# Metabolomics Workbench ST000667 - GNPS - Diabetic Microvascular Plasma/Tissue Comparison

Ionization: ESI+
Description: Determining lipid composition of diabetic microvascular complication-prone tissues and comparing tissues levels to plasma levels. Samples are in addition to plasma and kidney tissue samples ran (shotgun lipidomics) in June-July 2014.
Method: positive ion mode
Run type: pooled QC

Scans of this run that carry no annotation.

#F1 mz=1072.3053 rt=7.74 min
Large, 25-100%: m/z 355.0703, 371.1015, 1072.3033
Medium, 5-25%: m/z 281.0512, 341.0178, 429.0883, 445.1203, 503.1058, 1037.2673
Small, 0-5%: m/z 221.0841, 223.0635, 266.9995, 285.0084, 295.1038, 297.0832, 299.0612, 359.0291, 415.0361, 519.1384, 577.1257, 593.1580, 667.1775, 741.1942, 799.1832, 815.2135, 1021.2328, 1068.8566

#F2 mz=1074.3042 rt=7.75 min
Large, 25-100%: m/z 1074.3026
Medium, 5-25%: m/z 355.0703, 356.0714, 357.0681, 371.1020, 372.1021, 373.0992, 429.0885, 431.0867, 445.1196, 447.1177, 1039.2653
Small, 0-5%: m/z 221.0842, 223.0635, 266.9992, 281.0516, 282.0520, 283.0489, 297.0830, 299.0642, 341.0183, 342.0190, 343.0159, 359.0287, 430.0892, 446.1211, 503.1051, 504.1064, 505.1059, 519.1384, 520.1375, 521.1381, 577.1287, 579.1270, 817.2112, 1023.2338

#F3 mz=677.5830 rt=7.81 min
Large, 25-100%: m/z 59.0638, 380.2866, 600.5051, 660.5247, 677.5784
Medium, 5-25%: m/z 379.2816, 600.5415
Small, 0-5%: m/z 245.2451, 526.4650, 660.4930

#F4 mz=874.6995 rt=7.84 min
Large, 25-100%: m/z 816.6463
Medium, 5-25%: m/z 184.0737, 874.6975

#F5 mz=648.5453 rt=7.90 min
Large, 25-100%: m/z 264.2683, 630.6160
Medium, 5-25%: m/z 282.2770, 327.2879, 612.6111
Small, 0-5%: m/z 252.2715, 287.2424, 361.2760, 631.5420

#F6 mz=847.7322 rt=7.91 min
Large, 25-100%: m/z 662.6130, 789.6838
Medium, 5-25%: m/z 184.0753, 661.6124, 668.6442, 830.6857, 847.7422
Small, 0-5%: m/z 632.6354, 649.6299, 650.6298, 667.6230, 778.6100, 789.6069, 812.6710, 829.6987, 830.7229

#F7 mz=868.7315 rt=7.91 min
Large, 25-100%: m/z 184.0746, 630.6177, 792.6702, 810.6790
Medium, 5-25%: m/z 59.0639, 264.2701, 612.6054, 648.6227
Small, 0-5%: m/z 865.9329

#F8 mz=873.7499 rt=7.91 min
Large, 25-100%: m/z 688.6302, 815.6982
Medium, 5-25%: m/z 184.0735, 873.7466
Small, 0-5%: m/z 630.6119, 687.6283, 792.6684, 868.6938

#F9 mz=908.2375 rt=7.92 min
Large, 25-100%: m/z 355.0708, 371.1006, 908.2367
Medium, 5-25%: m/z 281.0514, 341.0179, 429.0880, 445.1194
Small, 0-5%: m/z 223.0652, 266.9999, 268.9775, 285.0082, 297.0842, 299.0618, 359.0303, 415.0399, 447.1043, 503.1051, 519.1389, 521.1177

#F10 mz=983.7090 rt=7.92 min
Large, 25-100%: m/z 789.6786, 983.7222
Medium, 5-25%: m/z 184.0732

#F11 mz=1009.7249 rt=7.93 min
Large, 25-100%: m/z 815.6973
Medium, 5-25%: m/z 184.0743, 1009.7235
Small, 0-5%: m/z 814.6793

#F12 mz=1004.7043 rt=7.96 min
Large, 25-100%: m/z 195.0353, 792.6660, 1004.7054
Medium, 5-25%: m/z 630.6168, 810.6771
Small, 0-5%: m/z 116.9676, 264.2674, 612.6089, 648.6255

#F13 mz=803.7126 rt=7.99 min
Large, 25-100%: m/z 184.0736, 623.6144, 641.6243
Medium, 5-25%: m/z 185.0767, 622.6126, 640.6218, 662.6085
Small, 0-5%: m/z 186.0792, 195.0379, 660.5943, 768.6654, 785.6705, 786.6829, 801.1131

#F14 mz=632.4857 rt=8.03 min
Large, 25-100%: m/z 632.4940
Medium, 5-25%: m/z 262.2582, 263.2551, 264.2710
Small, 0-5%: m/z 262.2477, 265.2798, 280.2560, 357.0639, 614.5663, 629.5612

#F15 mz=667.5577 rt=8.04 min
Large, 25-100%: m/z 649.6338, 667.5531
Medium, 5-25%: m/z 59.0630
Small, 0-5%: m/z 161.0975, 162.1005, 292.2975, 310.3075, 311.3096, 313.2791, 317.8797, 356.3442, 357.3640, 474.4089, 532.4807, 546.4784, 631.6176, 648.6228, 665.4370

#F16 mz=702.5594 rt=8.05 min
Large, 25-100%: m/z 702.5647
Medium, 5-25%: m/z 281.0518, 339.2850, 355.0672, 371.1071, 405.3004, 407.3149, 429.0899, 597.4848, 685.5450
Small, 0-5%: m/z 155.0125, 223.0639, 243.2173, 261.2195, 265.2502, 266.9948, 267.0118, 297.0714, 297.0887, 299.0487, 313.2768, 341.0101, 341.0284, 355.0847, 364.2696, 390.2791, 409.3323, 419.2631, 429.1258, 431.3140, 445.1105, 445.1200, 561.5126, 667.1845, 667.5356, 685.5117

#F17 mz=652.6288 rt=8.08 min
Large, 25-100%: m/z 355.2835, 379.2849, 381.2988, 547.4713, 575.5027
Medium, 5-25%: m/z 263.2373, 353.2681, 407.3128, 634.6313, 635.5239
Small, 0-5%: m/z 121.1006, 237.2204, 239.2359, 245.2248, 264.2691, 378.0645, 409.3327, 519.4492, 616.5972

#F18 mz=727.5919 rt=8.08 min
Large, 25-100%: m/z 727.5892
Medium, 5-25%: m/z 59.0638, 195.0338
Small, 0-5%: m/z 116.9700, 134.9759, 195.0567, 645.5290

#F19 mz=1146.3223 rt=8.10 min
Large, 25-100%: m/z 355.0699, 371.1011, 429.0881, 445.1194, 1111.2866, 1146.3203
Medium, 5-25%: m/z 281.0512, 341.0179, 503.1071, 519.1388
Small, 0-5%: m/z 221.0841, 223.0638, 266.9988, 285.0103, 295.1032, 297.0827, 299.0617, 359.0288, 369.1212, 415.0351, 577.1240, 593.1572, 651.1429, 667.1740, 741.1893, 799.1784, 815.2134, 873.1965, 889.2289, 1095.2548, 1142.6284

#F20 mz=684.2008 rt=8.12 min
Large, 25-100%: m/z 341.0188, 429.0884, 684.2005
Medium, 5-25%: m/z 221.0855, 281.0515, 355.0706, 359.0294, 400.9846
Small, 0-5%: m/z 73.0494, 147.0662, 149.0458, 207.0323, 225.0443, 266.9998, 285.0100, 295.1042, 299.0610, 324.9867, 415.0364, 445.1213, 475.0031, 489.0558

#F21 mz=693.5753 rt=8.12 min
Large, 25-100%: m/z 59.0633, 693.5723
Small, 0-5%: m/z 302.0757, 341.0141, 359.0284, 578.5009, 578.5250

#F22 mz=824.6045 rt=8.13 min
Large, 25-100%: m/z 644.6316, 806.6832
Medium, 5-25%: m/z 264.2692, 278.2852, 626.6205, 662.6403
Small, 0-5%: m/z 614.6209, 628.6382

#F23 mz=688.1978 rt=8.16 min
Large, 25-100%: m/z 688.1998
Medium, 5-25%: m/z 343.0166, 357.0690, 431.0854, 432.0873, 433.0852
Small, 0-5%: m/z 147.0641, 207.0334, 209.0301, 221.0856, 222.0866, 223.0809, 225.0494, 266.9993, 268.9971, 281.0532, 282.0491, 283.0501, 297.1007, 328.9795, 341.0175, 342.0182, 344.0153, 345.0137, 355.0709, 356.0722, 358.0676, 359.0661, 360.0274, 361.0298, 363.0256, 402.9801, 404.9803, 429.0902, 430.0905, 685.9977

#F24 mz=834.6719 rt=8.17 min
Large, 25-100%: m/z 834.6729
Medium, 5-25%: m/z 637.6281, 655.6403, 817.6894
Small, 0-5%: m/z 184.0757, 392.3832, 415.3236, 429.0732, 443.3572, 614.6035, 614.6398, 619.6235, 632.6353, 636.6367, 649.5747, 654.6376, 693.6181, 776.6566, 794.5858, 805.1369, 815.0307, 816.6848, 817.7399

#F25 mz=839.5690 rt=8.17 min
Large, 25-100%: m/z 656.6228, 779.6111, 780.6056
Medium, 5-25%: m/z 195.0373, 654.6074, 655.6109, 655.6370, 659.6418, 778.5934, 815.7062, 837.6884, 839.5617
Small, 0-5%: m/z 614.6205, 654.6323, 658.6606, 676.6649, 677.6548, 829.1652, 834.6699, 834.6973, 837.6542

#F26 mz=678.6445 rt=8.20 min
Large, 25-100%: m/z 379.2846, 381.2985, 407.3122, 573.4847
Medium, 5-25%: m/z 263.2360, 601.5209, 661.5373, 678.6501
Small, 0-5%: m/z 237.2208, 245.2282, 265.2527, 406.9406, 601.5441, 643.4706

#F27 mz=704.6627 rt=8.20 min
Large, 25-100%: m/z 704.6660
Medium, 5-25%: m/z 59.0628, 628.5813
Small, 0-5%: m/z 184.0707, 573.4830, 687.5281

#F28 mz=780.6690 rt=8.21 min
Large, 25-100%: m/z 780.6642
Medium, 5-25%: m/z 264.2686, 600.6050, 737.5403
Small, 0-5%: m/z 164.0090, 252.2668, 282.2760, 335.3341, 339.2926, 354.3728, 441.2412, 588.6143, 602.6249, 617.5767, 618.6141, 639.5828, 778.1423

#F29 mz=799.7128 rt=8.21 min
Large, 25-100%: m/z 619.6184, 781.6713
Medium, 5-25%: m/z 264.2682, 265.2719, 601.6083, 618.6156
Small, 0-5%: m/z 600.6041, 637.6328

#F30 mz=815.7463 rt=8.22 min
Large, 25-100%: m/z 184.0734
Medium, 5-25%: m/z 125.0003, 797.6866, 813.0750
Small, 0-5%: m/z 86.0981

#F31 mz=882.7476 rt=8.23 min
Large, 25-100%: m/z 184.0728, 806.6867, 822.5619, 823.5597, 871.7023
Medium, 5-25%: m/z 162.9549, 185.0799, 264.2698, 504.3319, 644.6439, 661.5952, 806.7156, 822.6990, 822.7504, 823.6019, 852.6544, 852.6908, 870.6581, 870.7227, 872.6710

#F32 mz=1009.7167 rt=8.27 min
Large, 25-100%: m/z 815.6950
Medium, 5-25%: m/z 184.0740, 1009.7231
Small, 0-5%: m/z 844.6711, 949.6359, 949.6578

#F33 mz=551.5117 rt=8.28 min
Large, 25-100%: m/z 149.0607, 421.3550, 422.3575, 477.4195, 478.4203, 551.5112
Medium, 5-25%: m/z 107.0504, 108.0535, 109.0558, 150.0613, 151.0646, 163.1103, 164.1163, 167.0704, 168.0749, 169.0745, 170.0790, 220.1791, 420.3568, 476.3949, 477.4441, 534.4822, 534.4982
Small, 0-5%: m/z 165.1177, 206.1292, 475.8850

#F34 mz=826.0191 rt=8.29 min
Large, 25-100%: m/z 645.6313, 807.6860
Medium, 5-25%: m/z 262.2504, 263.2572, 627.6229
Small, 0-5%: m/z 626.6232, 644.6133, 644.6343, 663.6411

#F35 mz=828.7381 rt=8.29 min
Large, 25-100%: m/z 630.6153, 648.6262, 810.6772
Medium, 5-25%: m/z 264.2687, 618.6165, 632.6328, 666.6388
Small, 0-5%: m/z 252.2688, 282.2792, 384.3831

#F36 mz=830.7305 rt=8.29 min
Large, 25-100%: m/z 632.6226, 650.6324, 812.6836
Medium, 5-25%: m/z 264.2684, 265.2713, 630.6154, 631.6193, 648.6267, 649.6302
Small, 0-5%: m/z 266.2745, 620.6222, 634.6383, 668.6417, 811.6832

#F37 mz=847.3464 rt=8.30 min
Large, 25-100%: m/z 184.0732, 631.6208, 649.6277, 811.6812, 829.6900
Medium, 5-25%: m/z 185.0757, 186.0773, 264.2657, 265.2730, 630.6193, 812.6829, 830.6923
Small, 0-5%: m/z 124.9987, 619.6226, 632.6339, 633.6351, 648.6234, 650.6358, 661.6086, 667.6431

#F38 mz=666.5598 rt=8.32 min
Large, 25-100%: m/z 264.2664, 342.3110, 369.2975, 395.3159, 547.4700, 630.6185, 631.5567, 648.6265
Medium, 5-25%: m/z 252.2689, 282.2770, 291.2514, 341.3082, 343.3124, 363.2891, 364.2923, 365.2958, 381.2937, 421.3255, 561.4794, 575.5119, 618.6179, 630.5715, 649.3435, 649.5690
Small, 0-5%: m/z 93.0677, 211.2099, 289.2562, 290.2572, 346.2748, 367.2789, 367.2922, 407.3065, 649.5416, 664.4250

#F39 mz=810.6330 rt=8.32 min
Large, 25-100%: m/z 264.2685, 630.6173, 648.6265
Medium, 5-25%: m/z 252.2685, 618.6155, 632.6334
Small, 0-5%: m/z 282.2780, 384.3839, 392.2905, 419.3538, 421.3693, 669.6121, 792.6679

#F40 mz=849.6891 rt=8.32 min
Large, 25-100%: m/z 849.6972
Medium, 5-25%: m/z 184.0704, 630.6088, 814.6884, 832.6912
Small, 0-5%: m/z 185.0778, 186.0769, 264.2669, 632.6342, 633.6089, 650.6425, 662.5965, 664.6006, 664.6306, 670.6641, 724.3558, 810.7021, 814.7204, 846.9734
